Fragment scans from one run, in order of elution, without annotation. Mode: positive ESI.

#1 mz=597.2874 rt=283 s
89.0550 (44), 125.0516 (31), 125.0967 (28), 135.0822 (24), 150.0531 (26), 178.1145 (29), 189.1124 (26), 199.1340 (27), 215.1297 (77), 229.1448 (34), 267.1244 (28), 303.1834 (55), 409.1870 (125), 410.1806 (41), 423.2052 (29), 424.1989 (24), 433.3027 (24), 437.2221 (41), 503.2881 (41), 553.5781 (33), 578.3199 (30), 594.2778 (33), 594.3306 (41), 594.3590 (38), 594.8416 (38), 595.3175 (137), 595.3484 (102), 597.2892 (999)

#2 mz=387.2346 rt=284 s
95.0798 (38), 97.0965 (54), 127.1091 (67), 130.0788 (45), 156.0996 (54), 167.1066 (42), 175.1365 (42), 224.1184 (46), 224.2052 (35), 240.1213 (45), 243.0504 (46), 245.0453 (62), 267.1467 (35), 270.1983 (35), 293.1645 (36), 333.2114 (39), 341.1687 (46), 349.2453 (46), 351.2299 (51), 355.2484 (45), 369.2209 (39), 369.2633 (41), 369.7238 (35), 371.2950 (36), 385.1931 (97), 385.2583 (75), 385.7117 (44), 387.2317 (999)

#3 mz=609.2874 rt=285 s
89.0589 (63), 133.1042 (52), 143.1078 (82), 155.1101 (59), 163.1013 (52), 169.1236 (85), 179.1313 (125), 203.0697 (57), 209.0734 (57), 215.1247 (122), 317.2383 (55), 349.7291 (63), 376.2222 (63), 415.2406 (52), 423.1976 (62), 425.3355 (52), 435.2047 (69), 540.3491 (54), 573.3182 (77), 583.4251 (58), 589.8763 (62), 606.3499 (98), 606.3893 (108), 606.8452 (66), 607.2621 (51), 607.3092 (155), 607.3771 (152), 609.2892 (999)

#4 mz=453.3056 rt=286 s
89.0560 (127), 97.1091 (119), 156.8867 (92), 171.1395 (999), 172.0936 (108), 172.1467 (105), 177.1054 (81), 179.0779 (105), 210.0432 (105), 218.9236 (105), 235.0880 (89), 241.1470 (95), 254.1452 (81), 277.1006 (105), 279.2307 (81), 334.2118 (108), 369.1138 (86), 369.1799 (84), 379.0329 (81), 385.1945 (86), 407.9345 (78), 408.2584 (95), 411.2308 (89), 433.2253 (119), 438.9028 (84), 442.2511 (100), 450.3450 (178), 451.2634 (154)

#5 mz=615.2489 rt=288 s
89.0559 (177), 125.1050 (154), 145.0829 (149), 157.0836 (180), 171.1380 (269), 177.1125 (151), 214.1141 (143), 215.1247 (258), 227.1284 (292), 229.0127 (149), 232.9256 (156), 243.0322 (162), 253.1314 (146), 257.1087 (149), 261.0365 (279), 303.0534 (185), 373.2261 (222), 455.1231 (206), 487.3017 (164), 606.3446 (146), 611.8398 (156), 612.2762 (154), 612.3545 (529), 612.8270 (206), 613.2380 (151), 613.2728 (193), 613.3609 (999), 615.2509 (968)

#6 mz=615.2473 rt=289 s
89.0580 (399), 133.0866 (389), 145.0905 (127), 153.0934 (203), 171.1038 (142), 171.1397 (170), 177.1107 (170), 191.1062 (160), 199.1341 (216), 199.1524 (140), 215.1290 (292), 221.1156 (137), 227.1267 (427), 233.1356 (135), 235.1279 (145), 351.1749 (135), 379.2127 (142), 415.2287 (224), 459.2525 (165), 599.4462 (145), 601.3563 (130), 604.3122 (160), 611.8472 (150), 612.3520 (361), 612.5923 (145), 612.8378 (188), 613.3570 (999), 615.2494 (493)

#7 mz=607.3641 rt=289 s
133.0868 (34), 155.1053 (41), 171.1384 (69), 172.1416 (44), 184.0716 (21), 189.1165 (25), 199.1365 (62), 201.1133 (30), 215.1257 (48), 227.0669 (22), 253.1024 (21), 260.1568 (20), 269.1453 (22), 322.2529 (21), 494.9357 (25), 559.3032 (24), 567.2232 (24), 586.3210 (33), 591.3109 (21), 596.8479 (21), 599.3557 (22), 604.3283 (67), 604.4303 (31), 605.3399 (155), 605.4163 (28), 605.7667 (25), 605.8306 (90), 607.3676 (999)

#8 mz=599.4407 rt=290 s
89.0580 (101), 117.0876 (107), 133.0871 (199), 145.1055 (110), 147.1180 (101), 169.1228 (103), 171.1365 (999), 172.1408 (96), 175.1361 (156), 177.1140 (125), 199.1352 (130), 200.1393 (103), 209.0774 (114), 215.1278 (232), 235.0271 (98), 281.1342 (98), 321.1697 (96), 321.2455 (101), 323.2549 (130), 335.1884 (98), 373.1619 (110), 409.2290 (125), 566.3563 (110), 596.3091 (827), 597.3159 (353), 597.3402 (349), 597.8281 (172), 599.4388 (179)

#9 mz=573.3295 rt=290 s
89.0576 (324), 123.0799 (367), 133.0845 (364), 155.1071 (142), 173.1204 (154), 177.1116 (228), 199.1346 (253), 201.1099 (188), 213.1172 (170), 215.1288 (351), 227.1291 (478), 243.1240 (250), 245.1403 (407), 291.1948 (145), 369.2318 (444), 370.2335 (185), 385.2206 (370), 387.2025 (148), 413.2135 (672), 481.2707 (145), 555.3127 (999), 556.3260 (318), 556.8075 (163), 557.3079 (157), 569.8395 (151), 570.3546 (265), 571.3370 (506), 573.3312 (515)

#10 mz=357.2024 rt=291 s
81.0695 (82), 95.0828 (93), 105.0660 (84), 109.0967 (125), 119.0895 (67), 141.0948 (93), 149.0956 (79), 150.1271 (82), 154.9998 (67), 165.1026 (79), 188.1291 (64), 195.1395 (79), 213.1156 (76), 227.0601 (108), 233.0413 (73), 243.1494 (64), 246.1311 (87), 258.1513 (96), 259.0884 (82), 306.0643 (73), 312.2328 (67), 317.0200 (76), 338.8271 (76), 348.2073 (82), 349.1939 (169), 355.2463 (119), 355.2855 (119), 357.2063 (999)

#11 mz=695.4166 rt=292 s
89.0576 (103), 133.0839 (189), 184.0719 (91), 199.1317 (129), 203.1108 (60), 215.1290 (141), 227.1261 (60), 253.1447 (57), 269.0302 (61), 275.2018 (60), 303.1762 (57), 320.0878 (70), 323.2550 (99), 343.2351 (66), 363.7016 (84), 378.7090 (61), 604.3545 (58), 611.3523 (75), 636.3635 (105), 679.4311 (64), 687.4045 (73), 691.8744 (63), 692.4163 (243), 692.8784 (181), 692.9182 (177), 693.3876 (579), 693.8870 (187), 695.4213 (999)

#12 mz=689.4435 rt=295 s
89.0597 (135), 171.1145 (72), 171.1435 (83), 175.0987 (129), 177.0806 (102), 187.1331 (146), 199.2508 (76), 201.1199 (74), 215.1278 (205), 227.1285 (142), 248.1675 (82), 249.0410 (89), 251.1437 (100), 277.0920 (85), 407.2115 (112), 647.2861 (80), 663.8530 (83), 671.4048 (138), 678.3892 (89), 686.3423 (140), 686.3940 (214), 686.8959 (203), 687.0804 (87), 687.2630 (99), 687.4076 (290), 687.8254 (97), 687.9116 (150), 689.4474 (999)

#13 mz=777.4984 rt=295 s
89.0567 (97), 91.0531 (73), 191.1391 (63), 199.1339 (84), 202.0531 (67), 215.1263 (149), 229.1420 (110), 235.1674 (80), 303.1769 (78), 321.2408 (82), 415.2373 (93), 423.1504 (67), 435.2563 (117), 437.2283 (87), 437.7110 (65), 513.7602 (74), 612.9344 (80), 699.3685 (69), 721.3180 (84), 734.7504 (67), 756.9729 (73), 760.4272 (82), 773.4664 (82), 773.5565 (87), 774.4665 (130), 775.3919 (130), 775.4701 (95), 777.4972 (999)

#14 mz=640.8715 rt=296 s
89.0580 (322), 137.0984 (152), 151.1106 (205), 200.1336 (209), 211.0058 (152), 215.1298 (673), 225.1480 (198), 261.1626 (156), 309.1875 (170), 321.2450 (156), 323.2639 (202), 437.2196 (152), 438.2733 (166), 451.1577 (237), 473.1481 (163), 549.3070 (184), 558.3040 (163), 609.2374 (152), 611.3692 (174), 637.3307 (181), 637.3848 (174), 637.8461 (170), 638.3344 (170), 638.3957 (251), 638.8615 (432), 639.2664 (418), 639.3555 (694), 640.8667 (999)

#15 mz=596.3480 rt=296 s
117.0901 (169), 125.0975 (147), 133.0854 (309), 145.1025 (137), 189.1104 (178), 199.1341 (162), 215.1265 (137), 216.1293 (159), 221.1358 (150), 227.1272 (325), 233.0707 (140), 239.1635 (200), 253.1427 (128), 259.1546 (137), 323.2541 (144), 324.2633 (172), 413.2179 (190), 415.2284 (131), 447.2393 (147), 513.7773 (144), 559.3687 (140), 583.3136 (240), 593.2947 (131), 593.3372 (403), 593.8020 (184), 593.8527 (144), 594.3387 (250), 596.3488 (999)

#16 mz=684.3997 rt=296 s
99.0797 (150), 109.1065 (113), 133.0885 (106), 147.1145 (118), 177.1106 (233), 199.1293 (281), 215.1310 (251), 234.1108 (125), 239.1624 (171), 255.0811 (111), 407.1982 (143), 602.3209 (122), 605.3513 (127), 605.8394 (122), 623.3511 (157), 655.3910 (150), 656.3925 (127), 663.3677 (111), 664.3790 (152), 672.8834 (208), 681.3577 (639), 681.4307 (214), 681.8882 (157), 681.9224 (118), 682.3399 (385), 682.4141 (286), 682.8734 (242), 684.3950 (999)

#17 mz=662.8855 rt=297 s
89.0596 (168), 135.1170 (155), 173.0958 (121), 199.1333 (166), 215.1284 (455), 227.1247 (273), 228.1305 (147), 229.1228 (129), 233.1519 (124), 251.1290 (129), 269.1547 (108), 303.1782 (181), 337.2318 (192), 398.2229 (121), 415.2375 (158), 453.1793 (126), 471.2592 (195), 472.2572 (124), 605.3190 (131), 607.3455 (129), 624.3496 (168), 642.3576 (174), 659.3901 (578), 659.8610 (110), 660.3722 (176), 660.3978 (200), 661.3654 (607), 662.8912 (999)

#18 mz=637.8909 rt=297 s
79.0519 (441), 81.0675 (323), 89.0565 (482), 125.0889 (276), 161.1346 (359), 171.0995 (558), 195.1343 (623), 199.1365 (288), 205.0788 (429), 215.1269 (681), 237.1463 (294), 239.1623 (347), 268.1785 (294), 323.2511 (394), 415.2468 (394), 453.1702 (311), 558.7886 (282), 578.3336 (276), 603.3893 (311), 611.3646 (294), 625.2850 (288), 628.3800 (306), 633.3593 (276), 634.3065 (458), 634.3748 (405), 635.3784 (999), 635.8721 (347), 636.3575 (652)

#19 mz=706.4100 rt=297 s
99.0430 (69), 133.0867 (109), 199.1324 (186), 215.1268 (335), 216.1307 (66), 227.1267 (84), 229.1471 (84), 259.1588 (70), 277.2182 (122), 295.2253 (107), 495.2507 (76), 530.2928 (70), 624.3320 (74), 625.3415 (77), 627.3687 (121), 627.8695 (116), 628.3613 (76), 644.3543 (95), 677.4119 (90), 677.9014 (90), 692.3773 (75), 702.9218 (77), 703.3730 (196), 703.4207 (274), 703.9277 (311), 704.4278 (231), 704.9041 (143), 706.4081 (999)

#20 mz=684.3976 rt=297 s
139.1132 (58), 149.0984 (61), 151.1114 (62), 175.1022 (57), 199.1324 (106), 201.1128 (76), 215.1289 (186), 229.1436 (58), 233.0462 (56), 233.0729 (66), 323.2607 (76), 391.2092 (72), 509.2130 (66), 581.2781 (62), 585.3336 (92), 603.3369 (62), 622.3385 (69), 664.3481 (58), 672.3770 (100), 674.3929 (82), 677.8937 (61), 680.8597 (65), 681.3466 (276), 681.8907 (88), 681.9222 (92), 682.3383 (135), 682.4120 (82), 684.3975 (999)

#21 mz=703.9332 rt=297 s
89.0581 (272), 133.0980 (254), 145.0898 (331), 170.1102 (209), 171.1031 (209), 199.1297 (254), 215.1300 (999), 239.1641 (336), 246.1413 (254), 261.0442 (213), 277.2131 (272), 278.2223 (263), 295.2274 (204), 481.2607 (286), 503.2979 (232), 668.4018 (345), 669.4155 (204), 685.8892 (259), 691.3748 (277), 700.3831 (368), 700.9196 (218), 701.2960 (313), 701.3698 (204), 701.4271 (708), 701.9141 (527), 702.3720 (486), 702.4195 (327), 703.9245 (531)

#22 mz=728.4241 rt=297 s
97.0985 (93), 125.0886 (115), 133.0877 (101), 199.1332 (133), 215.1264 (483), 227.1309 (89), 233.0694 (123), 239.1625 (133), 249.0454 (149), 259.1595 (89), 277.2190 (187), 321.2391 (129), 337.0942 (127), 337.2388 (149), 433.2715 (105), 463.7762 (113), 469.3542 (95), 527.3043 (119), 666.3554 (89), 690.9282 (99), 691.3840 (141), 716.9169 (95), 725.4216 (306), 725.9393 (316), 726.4172 (189), 726.4733 (197), 726.9128 (193), 728.4255 (999)

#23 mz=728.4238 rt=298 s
89.0592 (98), 121.0805 (84), 133.0865 (109), 151.1151 (94), 199.1323 (212), 213.1548 (103), 215.1285 (312), 216.1362 (98), 227.1255 (88), 239.1624 (178), 245.1367 (98), 259.1508 (119), 277.2173 (163), 293.2169 (84), 321.2486 (165), 337.2498 (84), 641.3718 (88), 646.3418 (101), 652.3553 (90), 654.3292 (84), 698.9238 (90), 699.9232 (168), 716.9240 (88), 725.4180 (299), 725.9502 (214), 726.3933 (316), 726.9061 (84), 728.4219 (999)

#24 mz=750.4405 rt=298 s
89.0573 (175), 133.0890 (85), 143.1075 (85), 200.1386 (139), 215.1247 (327), 216.1409 (81), 228.1299 (79), 239.1666 (150), 277.2172 (179), 319.2218 (87), 321.2352 (106), 381.1909 (125), 399.6590 (81), 414.1534 (90), 457.2435 (79), 643.3514 (94), 651.3272 (100), 651.3762 (131), 672.4142 (110), 695.4199 (104), 712.2006 (83), 741.4883 (87), 747.3304 (106), 747.4367 (194), 747.9424 (187), 748.4605 (418), 748.8923 (100), 750.4379 (999)

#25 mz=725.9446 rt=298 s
89.0573 (431), 133.0842 (371), 137.0955 (263), 143.1045 (317), 161.1366 (257), 199.1384 (694), 207.1414 (401), 215.1289 (999), 216.1396 (383), 239.1641 (515), 323.2644 (461), 331.2217 (269), 381.7622 (257), 441.2478 (275), 459.0093 (275), 469.3503 (257), 629.8844 (389), 649.8744 (269), 716.4054 (275), 719.3825 (257), 722.4226 (502), 722.9404 (281), 723.4026 (778), 723.4882 (490), 723.9199 (269), 724.3683 (263), 724.4271 (502), 725.9467 (407)

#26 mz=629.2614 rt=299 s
97.0980 (68), 125.0960 (102), 189.1123 (53), 199.1334 (119), 213.1141 (55), 215.1300 (133), 225.0250 (69), 227.1274 (374), 243.0331 (180), 245.1387 (80), 259.0475 (59), 261.0404 (280), 262.0439 (52), 299.0561 (114), 317.0717 (101), 387.2353 (232), 441.1559 (94), 444.2697 (55), 469.1462 (60), 471.2456 (51), 597.3611 (61), 613.3541 (93), 623.3443 (56), 625.3372 (64), 626.3389 (100), 627.2712 (129), 627.3292 (84), 629.2620 (999)

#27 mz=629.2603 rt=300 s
97.1014 (151), 133.0921 (189), 134.0988 (151), 145.1042 (145), 189.1097 (135), 196.0854 (160), 199.1324 (299), 215.1297 (283), 227.1329 (201), 243.0384 (189), 261.0399 (346), 262.0392 (195), 281.1716 (163), 291.1969 (138), 301.1627 (195), 303.1416 (145), 309.2544 (132), 321.2430 (135), 387.2356 (189), 469.1518 (185), 561.3832 (129), 583.3457 (141), 623.3636 (132), 626.3497 (232), 627.2684 (276), 627.3362 (374), 627.3869 (145), 629.2612 (999)

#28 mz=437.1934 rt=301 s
86.0958 (17), 89.0626 (22), 157.1415 (17), 187.1201 (15), 192.9816 (16), 200.1182 (15), 211.1512 (15), 213.0367 (15), 215.0608 (21), 227.1169 (16), 228.0982 (18), 273.0387 (17), 277.1900 (15), 282.9487 (16), 301.1583 (20), 315.1945 (15), 321.1678 (24), 347.0047 (17), 371.2339 (16), 392.6953 (23), 406.8861 (16), 414.0964 (17), 419.9283 (21), 428.6701 (16), 433.0209 (16), 434.7513 (26), 435.2679 (111), 437.1920 (999)

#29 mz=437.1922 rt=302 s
115.0558 (30), 139.1107 (32), 141.0836 (32), 148.0785 (34), 163.1134 (25), 166.1711 (28), 169.0901 (33), 175.0288 (33), 175.1105 (32), 183.0793 (26), 207.0965 (31), 224.9855 (32), 231.1707 (26), 234.1813 (26), 242.1084 (40), 257.1940 (33), 303.1225 (41), 333.1507 (29), 357.2129 (26), 371.0582 (26), 378.7760 (39), 391.1557 (26), 397.1571 (32), 414.3068 (28), 430.1449 (26), 435.1953 (32), 435.2673 (185), 437.1949 (999)

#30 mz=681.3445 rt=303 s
87.0420 (81), 125.0935 (67), 133.0834 (64), 147.1176 (69), 169.1222 (50), 206.1225 (53), 215.1300 (71), 267.1305 (70), 275.2033 (55), 299.2094 (48), 323.1977 (50), 323.2622 (48), 337.2381 (109), 397.2356 (47), 508.3037 (69), 625.3444 (61), 646.4163 (61), 646.8784 (51), 665.3496 (64), 669.8867 (60), 670.3967 (52), 678.3817 (123), 678.9000 (182), 679.3415 (113), 679.3717 (136), 679.4032 (176), 679.4549 (76), 681.3456 (999)

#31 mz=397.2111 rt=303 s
95.0852 (555), 113.1318 (523), 143.0948 (460), 163.1149 (492), 167.1064 (619), 199.1496 (730), 203.9735 (507), 209.1184 (444), 219.9866 (476), 227.1260 (523), 236.0644 (428), 249.1477 (714), 250.1196 (444), 259.1710 (444), 299.0988 (476), 301.1520 (571), 303.1882 (603), 336.8239 (635), 343.1726 (555), 346.9901 (619), 362.2031 (571), 367.7376 (476), 371.7116 (650), 374.2065 (619), 377.0013 (841), 378.0272 (619), 388.2303 (476), 395.2156 (999)

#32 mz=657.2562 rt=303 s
171.1026 (197), 199.1328 (83), 201.1096 (111), 215.1226 (114), 225.0196 (264), 227.1275 (738), 228.1313 (204), 241.0349 (87), 243.0322 (311), 261.0406 (581), 262.0448 (95), 279.0589 (122), 299.0402 (84), 335.2222 (93), 397.2228 (87), 413.1287 (280), 415.2314 (209), 469.1514 (572), 470.1505 (146), 471.2614 (215), 623.3430 (113), 641.3530 (195), 648.3863 (108), 654.3605 (213), 654.8851 (119), 655.2877 (203), 655.3455 (150), 657.2578 (999)

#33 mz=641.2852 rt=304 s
135.0865 (48), 141.0907 (66), 189.1076 (56), 215.1253 (63), 227.0579 (256), 227.1281 (377), 228.0568 (50), 229.1340 (49), 245.0673 (191), 261.1245 (50), 263.0800 (97), 267.0894 (80), 285.0992 (66), 301.1040 (56), 321.2397 (53), 335.2081 (50), 361.1937 (77), 397.1566 (61), 453.1785 (360), 454.1781 (113), 469.2482 (55), 471.1954 (90), 499.1848 (50), 637.4139 (49), 638.3997 (119), 639.3425 (205), 639.4249 (72), 641.2859 (999)

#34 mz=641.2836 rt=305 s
89.0582 (208), 109.1017 (140), 125.0620 (208), 125.0943 (142), 133.0853 (337), 143.1112 (156), 192.1229 (134), 209.1133 (131), 215.1317 (452), 216.1247 (140), 227.0617 (161), 227.1300 (402), 245.1384 (150), 259.2273 (145), 263.0839 (145), 347.2028 (159), 453.1774 (410), 471.1991 (235), 550.2892 (150), 623.3333 (203), 623.3964 (164), 624.3412 (131), 638.3250 (142), 638.3621 (296), 638.4188 (430), 638.8452 (150), 639.3406 (375), 641.2801 (999)

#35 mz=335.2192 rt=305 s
80.0526 (53), 83.0787 (37), 109.0640 (40), 122.0939 (40), 127.0787 (46), 133.0846 (58), 149.0534 (51), 155.0593 (37), 169.0291 (37), 169.0959 (58), 209.1146 (37), 231.0609 (43), 238.1673 (46), 263.0878 (45), 267.1195 (42), 273.2060 (43), 277.2163 (37), 279.1010 (38), 282.1289 (43), 299.2001 (59), 306.0143 (48), 309.9635 (38), 319.1818 (53), 326.7744 (40), 327.1401 (45), 333.1506 (55), 333.2091 (106), 335.2205 (999)

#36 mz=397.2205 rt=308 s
83.0843 (77), 109.0668 (66), 115.9546 (121), 146.0872 (85), 171.0875 (61), 185.1173 (69), 189.1132 (102), 199.1480 (88), 203.0337 (77), 207.0529 (63), 216.9396 (91), 226.1118 (66), 247.1511 (69), 264.0869 (66), 277.2130 (94), 295.2084 (85), 299.2233 (102), 328.1304 (66), 346.9834 (69), 347.9916 (91), 351.7082 (69), 356.0005 (121), 357.0096 (72), 363.1507 (83), 367.9871 (102), 369.0270 (66), 372.1808 (107), 397.2216 (999)

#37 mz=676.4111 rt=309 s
93.0673 (172), 125.0947 (230), 133.0865 (275), 155.1054 (154), 171.1031 (148), 173.1108 (148), 177.1147 (151), 215.1264 (999), 216.1317 (251), 227.1304 (209), 245.1323 (165), 259.1577 (220), 293.2140 (281), 335.2194 (148), 339.2610 (165), 367.2137 (185), 413.2166 (161), 519.1448 (148), 623.3274 (185), 641.4619 (179), 656.3698 (158), 665.2915 (196), 672.8541 (151), 673.3959 (463), 673.8696 (436), 673.9276 (189), 674.3818 (439), 674.8783 (233)

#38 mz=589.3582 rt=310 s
125.0933 (188), 133.0826 (221), 155.1107 (349), 175.0969 (180), 177.1146 (251), 227.1291 (472), 239.1690 (218), 241.1449 (360), 259.1582 (186), 321.2461 (172), 323.2651 (180), 369.2240 (177), 383.2454 (259), 384.2498 (213), 387.2386 (281), 397.2157 (207), 401.2544 (701), 429.2484 (423), 430.2544 (216), 553.3433 (470), 555.3180 (218), 569.3585 (254), 571.3509 (999), 571.8749 (229), 572.3368 (216), 586.0559 (259), 586.3343 (584), 587.3622 (786)

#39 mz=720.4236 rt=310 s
133.0865 (270), 137.0969 (135), 139.0749 (151), 155.1066 (161), 197.1167 (164), 199.1381 (215), 213.1177 (135), 215.1275 (999), 227.0529 (148), 237.1515 (138), 249.0416 (129), 321.1230 (135), 321.2411 (145), 335.2249 (167), 415.2307 (129), 435.3347 (141), 562.3525 (161), 569.3159 (132), 575.3066 (138), 577.3436 (180), 700.3934 (222), 717.3954 (427), 717.8915 (167), 717.9341 (273), 718.3810 (193), 718.4244 (408), 718.9034 (209), 720.4210 (855)

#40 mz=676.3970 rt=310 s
123.0754 (130), 125.1025 (188), 189.0398 (170), 197.1290 (166), 199.1330 (164), 215.1281 (693), 216.1183 (124), 227.1292 (145), 241.0784 (139), 251.0725 (148), 274.1768 (142), 277.1350 (148), 293.2396 (124), 335.2204 (157), 337.2418 (157), 349.2424 (160), 351.2719 (124), 546.3438 (139), 653.3533 (142), 656.3389 (133), 664.8767 (148), 672.9034 (157), 673.3602 (551), 673.4008 (209), 673.9426 (145), 674.3846 (363), 674.8842 (179), 676.3928 (999)

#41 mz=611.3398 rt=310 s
87.0440 (86), 121.0696 (103), 132.0585 (86), 155.1015 (150), 189.1103 (97), 199.1338 (225), 200.1212 (91), 209.1306 (93), 227.1238 (160), 279.1468 (103), 289.1730 (131), 323.2735 (99), 349.1870 (93), 379.2438 (101), 393.1954 (116), 415.2374 (99), 423.2370 (99), 428.3533 (110), 456.2622 (97), 519.2977 (118), 559.3027 (91), 579.3083 (101), 590.8928 (89), 593.3823 (91), 608.8609 (152), 609.3017 (293), 609.3501 (468), 611.3395 (999)

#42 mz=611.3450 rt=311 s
85.0638 (136), 89.0594 (127), 125.0935 (188), 133.0719 (118), 133.0904 (196), 169.1253 (185), 177.1082 (191), 199.1390 (222), 215.1252 (361), 227.1268 (419), 239.1691 (147), 325.2085 (133), 331.1895 (188), 362.2258 (133), 365.1158 (121), 423.2496 (144), 427.2292 (182), 428.3581 (185), 451.2235 (118), 559.3031 (127), 595.3151 (170), 597.6808 (124), 607.8528 (136), 608.3199 (254), 608.3651 (240), 608.8441 (136), 609.3246 (540), 611.3436 (999)

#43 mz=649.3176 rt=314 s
133.0862 (99), 137.0909 (75), 171.1180 (73), 205.0246 (60), 215.1250 (130), 216.1342 (75), 239.1848 (105), 249.1116 (66), 269.1410 (64), 277.0926 (93), 319.2275 (72), 323.2624 (115), 335.2249 (108), 337.2412 (67), 342.6723 (73), 364.2181 (70), 404.3092 (61), 461.2216 (116), 586.3865 (60), 632.3798 (61), 645.4189 (86), 645.6252 (63), 645.8249 (81), 646.3726 (144), 646.4286 (264), 647.3118 (75), 647.4070 (358), 649.3163 (999)

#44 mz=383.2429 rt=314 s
84.0773 (72), 92.0593 (114), 109.0980 (87), 154.9577 (87), 161.1379 (84), 174.1254 (75), 193.0496 (108), 193.1232 (209), 213.1179 (87), 221.1178 (90), 226.1251 (87), 227.1241 (129), 247.0394 (93), 250.7823 (96), 261.2299 (84), 279.1470 (105), 279.2312 (81), 281.2091 (105), 287.1554 (81), 293.8017 (93), 309.2044 (93), 311.1696 (105), 321.2313 (81), 341.0891 (75), 343.1786 (102), 356.1400 (90), 381.2342 (96), 383.2416 (999)

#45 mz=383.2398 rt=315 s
81.0659 (90), 113.0955 (99), 125.0547 (99), 133.9713 (105), 159.1405 (87), 189.1251 (123), 194.0531 (84), 199.1523 (111), 205.0143 (90), 211.1215 (78), 229.9352 (81), 259.2035 (138), 261.0451 (96), 278.1159 (93), 279.2326 (99), 291.1532 (99), 317.2312 (84), 323.0989 (75), 334.9108 (281), 361.1570 (84), 364.6877 (90), 365.1000 (96), 365.3120 (78), 374.2185 (90), 379.2110 (81), 381.2228 (114), 381.2640 (129), 383.2369 (999)

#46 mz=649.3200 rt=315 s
89.0578 (263), 109.1012 (174), 125.0922 (159), 133.0840 (159), 157.0859 (171), 171.1024 (171), 199.1258 (152), 215.1296 (124), 227.1288 (197), 233.0706 (136), 335.1842 (124), 455.2993 (130), 475.7720 (133), 499.1953 (127), 507.2724 (127), 572.8289 (152), 602.8934 (197), 628.4057 (127), 641.3202 (124), 645.3670 (143), 645.4225 (247), 645.7552 (140), 646.3516 (216), 646.4254 (396), 647.3402 (384), 647.3947 (365), 647.4211 (289), 649.3232 (999)

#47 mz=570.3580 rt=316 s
135.1254 (150), 137.0974 (274), 149.1331 (156), 151.0918 (118), 166.0745 (109), 177.1150 (147), 178.1159 (160), 199.1292 (188), 217.1426 (255), 224.9373 (134), 227.1277 (176), 243.1701 (137), 307.2677 (115), 321.2443 (192), 325.2734 (393), 337.2231 (128), 365.2441 (156), 385.2107 (125), 397.2225 (125), 480.7498 (144), 539.3448 (147), 549.1763 (112), 551.3134 (236), 555.3080 (115), 567.3316 (999), 567.8361 (393), 568.2732 (128), 568.3248 (358)

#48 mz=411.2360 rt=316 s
83.0803 (34), 93.0681 (37), 95.0822 (35), 107.0834 (52), 108.0905 (34), 131.0808 (32), 135.1198 (34), 138.0939 (35), 146.1087 (38), 151.1078 (50), 183.1041 (35), 183.1751 (38), 199.1034 (38), 202.1473 (32), 234.1152 (61), 246.1111 (34), 259.1006 (42), 263.1884 (43), 315.1438 (38), 350.6693 (37), 357.2411 (41), 359.1964 (36), 367.2422 (51), 377.2415 (48), 404.6947 (38), 409.2443 (81), 409.2980 (102), 411.2320 (999)

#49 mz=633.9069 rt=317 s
89.0582 (308), 99.0787 (248), 139.1147 (324), 163.1083 (227), 177.1136 (281), 189.1104 (600), 193.1277 (237), 209.1622 (227), 215.1266 (437), 233.1374 (313), 239.1788 (254), 258.1640 (227), 277.1721 (270), 293.2115 (286), 299.2620 (232), 321.2473 (286), 325.2705 (324), 335.1824 (340), 429.2542 (302), 594.3241 (270), 599.3456 (286), 618.3483 (286), 630.4076 (346), 630.8326 (567), 631.3535 (999), 631.4061 (648), 631.8535 (394), 632.3604 (621)

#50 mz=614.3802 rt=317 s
89.0574 (169), 109.0998 (248), 125.0936 (177), 177.1103 (169), 189.1126 (133), 227.1284 (139), 241.1470 (182), 249.0995 (131), 269.2113 (152), 307.2698 (204), 324.1414 (180), 325.2751 (417), 326.2730 (169), 389.1898 (142), 401.2127 (226), 409.2235 (191), 429.2410 (158), 454.2777 (144), 595.3737 (212), 599.3364 (319), 610.8422 (133), 611.2467 (144), 611.3387 (555), 611.8563 (196), 612.3342 (234), 612.3710 (267), 612.8623 (324), 614.3765 (999)

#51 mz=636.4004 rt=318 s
89.0530 (167), 125.0951 (140), 131.0807 (203), 133.0847 (172), 135.1197 (126), 139.0756 (145), 143.1020 (241), 199.1320 (296), 215.1261 (334), 227.1273 (134), 283.1661 (175), 307.2810 (123), 321.2003 (156), 321.2391 (197), 325.2717 (547), 326.2742 (151), 332.9004 (120), 353.2028 (134), 393.2219 (148), 467.1812 (126), 548.2748 (129), 599.3058 (175), 633.3648 (999), 633.4198 (416), 633.8617 (312), 634.3743 (263), 634.4250 (331), 634.8813 (222)
